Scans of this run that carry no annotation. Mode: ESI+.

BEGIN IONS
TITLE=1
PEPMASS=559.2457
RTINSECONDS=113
94.064 11
101.070 6
121.077 35
122.057 7
123.067 10
129.068 4
130.051 11
187.085 10
205.111 4
219.877 4
232.108 34
233.109 10
238.080 5
250.119 100
250.141 11
251.123 14
251.955 4
252.116 4
256.088 4
264.087 4
268.129 80
268.158 13
268.165 10
269.122 5
285.014 4
290.105 13
292.085 8
541.891 4
END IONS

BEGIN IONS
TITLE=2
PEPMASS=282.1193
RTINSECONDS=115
84.045 39
108.046 46
109.075 23
118.938 12
120.044 43
121.044 17
130.048 44
130.067 13
131.055 12
131.072 10
133.079 12
135.056 45
136.039 55
137.044 43
137.063 9
147.069 21
147.093 25
149.024 22
153.066 51
153.954 13
175.084 31
175.104 16
199.043 13
201.062 20
219.078 100
241.089 24
264.093 19
265.081 14
END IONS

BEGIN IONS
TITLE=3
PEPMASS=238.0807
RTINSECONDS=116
84.044 16
85.037 14
92.049 15
97.007 28
103.055 13
108.050 13
124.043 14
125.020 16
143.028 18
152.998 14
153.952 14
154.047 21
154.965 37
158.968 23
162.971 16
163.030 14
174.992 17
176.984 100
177.196 14
190.960 15
192.078 14
192.998 15
193.066 13
195.002 16
204.942 13
217.026 14
220.027 14
233.948 14
END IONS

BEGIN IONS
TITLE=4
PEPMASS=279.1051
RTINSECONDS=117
84.045 31
90.949 15
132.994 22
135.943 28
136.041 22
136.951 92
149.023 95
153.065 34
153.957 69
154.963 30
162.972 24
175.097 17
176.986 100
176.998 21
177.990 16
179.001 54
183.033 15
194.994 39
196.001 19
197.011 22
201.045 23
202.996 31
205.018 21
219.057 55
219.077 46
221.013 14
236.036 29
238.051 29
END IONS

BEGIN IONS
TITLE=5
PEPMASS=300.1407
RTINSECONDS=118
83.051 35
83.053 25
85.028 81
87.045 11
90.053 10
91.039 23
98.045 14
99.012 10
101.036 13
103.052 13
109.031 25
121.049 43
127.041 49
129.055 29
129.063 40
145.048 100
145.073 12
146.052 13
147.061 56
147.069 52
165.072 42
169.952 12
199.062 13
247.082 52
247.086 51
247.102 11
249.190 13
261.056 12
END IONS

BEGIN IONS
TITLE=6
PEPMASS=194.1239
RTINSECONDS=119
95.049 11
107.050 70
108.055 19
114.103 15
123.042 12
125.004 33
133.025 21
133.047 24
133.085 12
135.043 100
136.045 17
137.167 5
138.066 50
143.033 12
146.100 17
148.073 7
178.157 16
188.960 18
END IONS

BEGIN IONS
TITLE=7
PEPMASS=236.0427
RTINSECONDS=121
93.057 28
106.993 22
125.002 100
130.979 44
132.995 20
134.963 27
136.952 20
147.006 22
147.058 28
153.000 23
153.958 58
157.991 22
163.989 21
174.962 27
174.988 25
175.011 52
175.021 50
176.986 91
176.999 33
179.035 26
189.956 22
192.136 19
194.044 27
195.007 21
212.966 22
213.106 20
218.956 18
234.136 27
END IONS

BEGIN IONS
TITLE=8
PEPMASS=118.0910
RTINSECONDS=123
96.930 11
101.025 100
108.956 36
114.049 33
115.051 11
END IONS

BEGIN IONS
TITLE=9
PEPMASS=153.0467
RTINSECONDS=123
78.994 4
81.044 11
93.012 10
95.062 4
108.024 9
109.884 4
110.008 4
110.034 100
110.071 16
111.052 8
120.040 8
128.045 10
153.045 57
END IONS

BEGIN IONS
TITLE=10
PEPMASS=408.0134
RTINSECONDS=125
111.056 20
130.108 26
134.061 21
147.073 22
157.964 24
179.968 20
181.095 26
185.101 19
190.966 25
207.966 100
208.974 24
211.118 22
212.966 20
213.988 21
219.931 22
224.897 20
225.894 20
231.883 25
248.995 36
279.899 22
308.987 20
319.007 20
323.926 21
325.951 19
325.992 47
332.925 23
335.015 20
349.938 21
END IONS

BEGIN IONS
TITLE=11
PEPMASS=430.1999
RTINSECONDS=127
92.050 11
130.049 8
136.063 24
136.084 6
137.060 9
137.072 13
147.096 9
161.886 5
175.081 16
175.084 20
176.124 5
187.087 5
202.090 5
203.084 21
205.989 5
209.138 4
215.010 5
218.060 5
221.091 6
238.118 9
248.107 17
249.089 16
266.116 100
267.080 5
267.113 11
297.058 5
348.110 5
359.907 5
END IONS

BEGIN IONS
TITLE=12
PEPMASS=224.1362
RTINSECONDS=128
77.040 10
91.054 55
93.070 100
94.068 12
102.044 13
105.043 10
119.058 11
120.043 12
120.084 11
121.066 61
122.061 11
122.071 17
135.041 12
139.075 9
144.060 15
145.976 13
146.059 12
149.021 10
152.035 27
153.096 11
159.065 12
160.041 12
162.050 20
163.061 11
165.054 100
166.057 12
190.058 12
214.979 9
END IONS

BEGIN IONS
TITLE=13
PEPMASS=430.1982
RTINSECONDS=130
84.043 16
92.049 9
120.043 9
121.051 5
129.055 5
130.051 4
131.053 5
137.070 49
137.084 11
138.075 5
147.092 10
152.037 3
157.075 5
175.061 3
175.089 7
193.068 7
203.080 13
208.057 5
238.119 6
248.105 6
249.085 16
250.120 4
266.113 100
267.119 9
354.143 3
END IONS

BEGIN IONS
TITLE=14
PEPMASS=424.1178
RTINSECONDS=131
84.045 11
114.000 11
116.018 8
128.016 5
140.016 4
156.013 15
156.996 5
174.023 11
186.023 6
192.033 60
214.017 20
232.026 6
241.026 12
259.038 82
260.023 31
260.048 7
261.036 8
277.050 31
278.030 10
278.052 7
279.047 4
295.059 100
296.062 15
296.084 5
349.069 45
350.070 6
361.068 10
407.069 6
END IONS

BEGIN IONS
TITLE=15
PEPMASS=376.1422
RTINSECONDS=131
86.097 47
132.098 39
141.041 32
143.061 26
157.063 30
158.066 44
173.062 24
179.002 26
184.052 100
185.026 25
185.058 24
186.064 25
188.102 25
224.076 31
226.993 23
229.115 26
230.058 81
233.071 29
244.063 23
245.058 46
247.080 60
250.083 23
258.112 33
313.094 27
315.112 24
348.045 34
358.118 33
376.146 51
END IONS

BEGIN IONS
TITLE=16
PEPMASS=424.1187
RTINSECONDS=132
84.044 8
114.000 16
116.016 8
138.002 6
143.030 5
144.011 5
146.028 5
156.013 20
162.024 5
174.021 6
186.021 9
190.016 5
192.033 58
214.016 34
232.027 5
241.029 5
259.039 59
260.022 32
260.040 7
261.028 12
277.048 35
278.032 13
278.055 5
295.060 100
295.083 9
296.063 15
297.059 6
349.070 46
END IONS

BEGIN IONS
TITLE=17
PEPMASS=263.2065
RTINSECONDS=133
84.042 4
84.084 4
86.052 5
86.097 100
87.100 16
100.043 4
114.956 5
120.964 4
132.008 4
132.102 68
132.111 27
132.159 4
133.105 7
133.967 4
134.107 4
134.956 5
137.043 4
142.969 5
159.972 12
162.965 5
164.980 4
165.990 4
178.086 4
179.021 7
187.073 4
195.998 5
208.028 4
230.140 5
END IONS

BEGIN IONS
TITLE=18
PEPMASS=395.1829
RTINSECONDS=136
87.099 27
96.047 27
98.070 26
106.062 26
110.058 27
127.039 27
132.101 22
136.078 48
147.045 22
147.091 27
150.028 23
161.067 33
174.006 22
188.922 25
202.051 23
202.103 27
216.091 50
229.108 22
238.066 32
274.088 24
311.123 100
313.156 25
315.131 25
326.117 27
341.125 24
353.898 30
359.145 65
360.143 35
END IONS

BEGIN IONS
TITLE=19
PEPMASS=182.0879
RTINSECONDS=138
91.054 83
92.058 6
95.049 21
107.049 19
117.058 3
118.065 6
119.049 49
120.053 7
121.065 4
123.044 62
124.047 7
136.076 100
137.079 13
147.044 25
148.048 5
165.053 13
END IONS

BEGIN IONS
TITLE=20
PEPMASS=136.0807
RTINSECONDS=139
91.054 100
92.058 16
107.049 22
119.049 19
END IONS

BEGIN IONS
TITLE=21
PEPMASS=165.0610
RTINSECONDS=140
77.039 4
91.054 26
91.066 5
94.056 4
95.049 100
96.053 17
103.055 8
107.048 3
109.068 9
119.049 46
119.067 12
119.108 5
120.054 5
123.043 90
124.047 11
137.059 3
147.044 9
END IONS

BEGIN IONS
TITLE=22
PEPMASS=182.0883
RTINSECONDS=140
91.054 72
92.057 3
95.049 23
107.049 15
119.049 51
120.053 6
123.044 60
124.047 5
136.076 100
137.079 12
147.044 16
165.056 10
END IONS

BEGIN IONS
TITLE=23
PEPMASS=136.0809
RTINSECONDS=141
91.055 100
92.056 8
105.042 3
107.049 27
107.060 5
118.064 6
119.049 17
119.070 5
120.053 5
END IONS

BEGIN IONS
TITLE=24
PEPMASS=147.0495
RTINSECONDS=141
83.049 12
84.077 14
89.039 10
91.054 100
92.061 11
93.033 10
93.086 4
102.055 10
103.053 18
119.002 9
119.050 59
119.063 9
121.025 9
121.092 5
124.952 11
130.077 11
END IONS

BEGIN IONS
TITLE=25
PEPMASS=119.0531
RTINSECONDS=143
89.037 8
91.055 100
93.072 6
103.054 8
111.984 6
119.051 21
END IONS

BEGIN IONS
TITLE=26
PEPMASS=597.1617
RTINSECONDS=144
106.051 14
136.077 15
158.986 14
180.960 14
182.079 19
192.011 16
195.942 14
203.101 16
258.057 18
259.034 14
297.045 15
305.175 17
322.099 17
379.068 16
383.992 15
411.036 17
414.080 17
415.143 15
416.070 17
417.077 100
417.967 14
418.082 15
418.262 15
427.086 14
435.150 15
468.228 16
485.568 18
507.717 26
END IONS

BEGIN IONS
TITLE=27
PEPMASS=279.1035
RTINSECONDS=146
100.971 14
121.036 19
133.944 10
135.947 19
136.950 16
136.968 15
148.988 38
149.024 98
149.989 13
153.068 14
153.952 40
158.976 25
162.969 11
176.985 100
176.997 15
177.986 24
178.987 12
179.002 36
191.018 15
194.995 26
196.004 19
197.011 17
200.000 15
203.003 13
205.010 14
205.020 15
219.059 64
238.047 17
END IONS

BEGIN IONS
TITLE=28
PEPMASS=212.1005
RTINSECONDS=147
76.939 5
81.033 22
86.062 13
87.041 41
108.045 100
108.055 24
109.099 19
110.048 20
126.058 41
126.068 22
127.062 17
128.061 9
140.997 15
146.031 20
165.201 21
166.030 20
178.157 7
189.980 17
193.134 23
194.193 15
206.048 23
209.014 17
210.136 23
212.104 20
END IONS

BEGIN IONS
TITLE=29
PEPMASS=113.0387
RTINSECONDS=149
72.939 13
95.028 14
96.008 100
96.067 4
97.010 6
97.056 4
97.085 10
101.947 10
113.035 52
END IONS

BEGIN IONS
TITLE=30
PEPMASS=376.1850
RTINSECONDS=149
86.064 6
86.096 51
110.069 6
113.034 28
117.033 6
132.066 6
132.100 100
133.106 11
148.062 5
160.955 6
161.075 6
171.074 6
173.132 6
201.101 6
205.010 5
207.014 6
219.011 9
235.247 6
245.077 17
248.160 6
284.020 7
294.938 6
317.009 7
317.025 5
331.198 7
332.166 5
348.159 8
355.414 8
END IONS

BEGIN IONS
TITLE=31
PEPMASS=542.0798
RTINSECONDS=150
161.960 20
184.091 16
200.974 23
213.986 24
219.978 24
221.979 17
225.965 46
227.967 26
238.973 42
243.993 30
248.971 16
256.988 100
258.996 29
271.989 17
295.982 33
296.991 45
298.013 21
299.028 22
309.012 16
315.999 23
334.007 47
370.013 44
372.033 30
410.028 20
411.019 21
428.019 51
430.031 42
515.046 15
END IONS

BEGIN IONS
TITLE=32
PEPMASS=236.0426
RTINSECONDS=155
86.102 15
96.062 17
102.948 13
107.004 15
108.047 17
117.956 13
118.939 13
120.956 17
121.005 14
125.002 100
136.949 30
144.064 18
146.003 14
152.999 32
158.987 14
164.073 15
167.002 16
175.021 27
176.987 44
177.037 13
178.987 21
189.921 14
192.080 43
192.996 14
193.037 42
197.013 16
220.058 19
220.081 17
END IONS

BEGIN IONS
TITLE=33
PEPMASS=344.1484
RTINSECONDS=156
87.031 9
97.035 6
107.049 9
108.042 6
119.047 13
121.064 7
123.043 23
128.069 9
136.075 13
136.082 15
146.061 9
148.076 12
149.082 7
156.088 6
182.079 15
182.092 6
183.091 10
260.102 7
280.118 40
282.122 6
308.112 66
309.124 11
321.986 6
326.126 100
326.171 8
327.121 11
327.135 8
342.126 9
END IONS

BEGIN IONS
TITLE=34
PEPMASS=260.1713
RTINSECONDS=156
84.042 29
84.958 21
86.101 23
105.038 23
118.941 72
119.063 22
130.051 81
136.952 50
141.960 53
147.073 45
147.093 24
153.953 21
159.982 65
174.984 23
175.007 22
176.986 100
177.980 45
178.955 24
178.997 38
190.999 27
194.082 22
194.990 27
195.114 33
196.109 72
197.030 26
197.120 31
200.000 43
203.003 22
END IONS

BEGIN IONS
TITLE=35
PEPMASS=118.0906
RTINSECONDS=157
71.226 22
87.526 100
END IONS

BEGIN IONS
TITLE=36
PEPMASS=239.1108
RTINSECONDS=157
84.046 100
91.053 12
93.033 29
96.043 7
100.969 8
107.047 13
108.043 31
109.055 7
110.060 84
110.077 12
111.042 15
111.055 20
130.053 43
135.964 7
136.952 16
148.084 9
150.060 7
153.955 13
154.941 7
156.992 7
164.081 7
176.065 18
176.073 20
192.070 7
193.094 15
194.083 16
220.061 7
222.077 46
END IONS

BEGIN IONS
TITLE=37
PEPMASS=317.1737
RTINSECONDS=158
80.048 17
92.049 10
117.067 10
129.063 18
130.068 9
130.085 9
133.090 9
143.077 8
144.079 18
145.071 9
145.085 13
145.095 9
146.094 9
154.066 8
155.066 16
169.050 8
171.092 92
171.129 15
172.097 100
173.074 9
173.108 30
189.132 8
245.980 8
251.887 17
272.141 32
299.183 10
300.130 21
300.994 9
END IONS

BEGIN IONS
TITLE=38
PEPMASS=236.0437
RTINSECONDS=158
78.997 27
84.044 21
92.061 19
97.007 24
100.968 19
102.060 20
106.994 22
110.062 36
110.071 22
125.002 100
130.049 19
136.955 21
139.054 21
147.039 21
148.083 23
152.999 47
159.915 19
165.992 21
167.024 23
175.016 41
176.985 71
192.990 20
193.031 38
195.035 20
196.004 23
197.097 27
222.078 61
222.091 22
END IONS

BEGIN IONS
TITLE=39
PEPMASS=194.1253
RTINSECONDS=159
84.046 26
93.030 15
95.049 21
107.050 45
109.085 32
113.101 9
123.044 15
125.008 15
135.045 100
135.059 15
138.068 26
138.826 9
138.841 6
143.033 21
148.001 27
148.062 21
163.078 21
END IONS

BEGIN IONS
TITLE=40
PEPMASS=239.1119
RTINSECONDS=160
84.045 57
85.047 4
92.048 3
93.033 3
108.045 8
109.050 5
110.060 100
111.043 6
111.064 6
130.050 27
148.078 3
175.087 8
176.071 3
176.091 3
193.097 7
221.090 4
222.077 46
223.082 6
END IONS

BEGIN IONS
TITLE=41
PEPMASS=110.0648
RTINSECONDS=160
80.050 68
92.047 100
94.041 55
108.080 63
END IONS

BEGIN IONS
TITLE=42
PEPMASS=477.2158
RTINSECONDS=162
84.044 21
110.060 40
110.071 5
130.048 16
130.060 4
193.100 5
222.075 24
239.104 100
239.155 6
240.107 12
END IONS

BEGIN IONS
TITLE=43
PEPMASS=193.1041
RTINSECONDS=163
107.049 16
107.056 10
123.947 8
135.045 100
135.066 9
136.047 15
138.064 21
145.040 4
151.057 8
164.984 9
167.990 7
186.924 7
186.962 8
188.050 9
188.115 9
193.100 12
END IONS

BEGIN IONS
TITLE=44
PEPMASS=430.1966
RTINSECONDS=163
84.048 20
92.048 20
94.068 19
120.038 16
130.047 18
136.061 30
147.097 19
160.072 20
175.086 17
178.076 19
205.096 18
220.922 18
242.084 17
248.110 19
266.112 100
266.127 27
266.146 18
268.112 18
284.017 20
305.157 17
346.137 60
347.157 22
350.061 17
376.157 31
376.901 18
394.159 84
412.166 19
428.036 25
END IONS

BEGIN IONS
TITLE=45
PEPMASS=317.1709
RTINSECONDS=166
115.053 38
116.077 27
129.064 34
130.061 23
136.955 23
137.070 23
144.083 100
156.069 23
168.058 29
171.095 63
172.098 50
176.081 23
178.996 24
186.069 25
187.106 24
188.117 27
188.134 44
206.961 24
210.929 30
214.084 30
233.913 23
236.924 24
242.106 24
272.140 23
272.173 23
286.072 24
307.933 23
317.172 44
END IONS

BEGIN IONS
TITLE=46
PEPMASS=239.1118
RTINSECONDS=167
84.044 50
85.051 4
92.049 4
110.060 100
111.044 4
111.063 5
130.048 18
136.954 5
153.954 4
175.084 10
176.065 3
193.100 5
222.078 40
222.105 6
223.080 9
END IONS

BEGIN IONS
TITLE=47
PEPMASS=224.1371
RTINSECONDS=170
78.997 6
79.057 5
89.036 6
91.055 17
93.071 38
94.074 6
96.044 6
99.042 11
99.112 6
103.041 6
103.054 17
104.029 7
121.067 11
138.057 7
143.034 12
143.046 6
151.023 6
160.978 7
161.970 6
165.053 100
165.068 20
166.056 19
168.066 6
170.034 5
189.044 6
196.054 6
202.992 6
224.135 23
END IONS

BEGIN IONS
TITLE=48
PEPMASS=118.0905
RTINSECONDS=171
80.070 33
107.953 100
113.055 44
114.057 61
END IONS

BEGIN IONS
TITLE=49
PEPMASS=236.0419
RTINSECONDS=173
78.995 13
97.007 13
97.070 14
108.959 11
117.960 25
125.002 44
125.015 17
130.979 13
132.999 21
133.016 12
134.072 14
144.958 11
148.014 13
148.944 14
152.998 22
153.015 13
153.971 13
162.969 12
163.073 13
174.982 14
176.984 100
177.001 23
177.086 12
177.865 12
195.050 21
199.996 13
219.047 13
219.072 15
END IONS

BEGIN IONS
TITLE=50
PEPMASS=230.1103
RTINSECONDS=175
84.044 19
84.083 21
87.062 21
95.085 19
97.028 13
98.060 50
111.117 25
126.053 33
127.072 20
141.005 19
146.995 19
155.981 20
163.948 25
163.967 21
165.090 23
166.119 25
170.110 26
184.151 22
185.902 22
194.055 12
194.083 100
195.083 39
203.920 30
204.966 15
206.794 11
212.086 21
214.927 27
222.007 16
END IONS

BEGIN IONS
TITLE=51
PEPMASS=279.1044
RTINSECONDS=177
121.027 34
130.977 17
132.968 13
135.945 16
136.954 21
148.985 15
148.994 19
149.023 96
150.026 15
153.956 93
153.976 12
154.956 14
158.972 12
162.970 17
171.037 14
173.051 21
176.970 14
176.984 100
178.999 29
194.994 16
196.002 24
201.053 16
203.004 13
203.018 14
219.062 16
221.009 12
236.032 22
238.046 27
END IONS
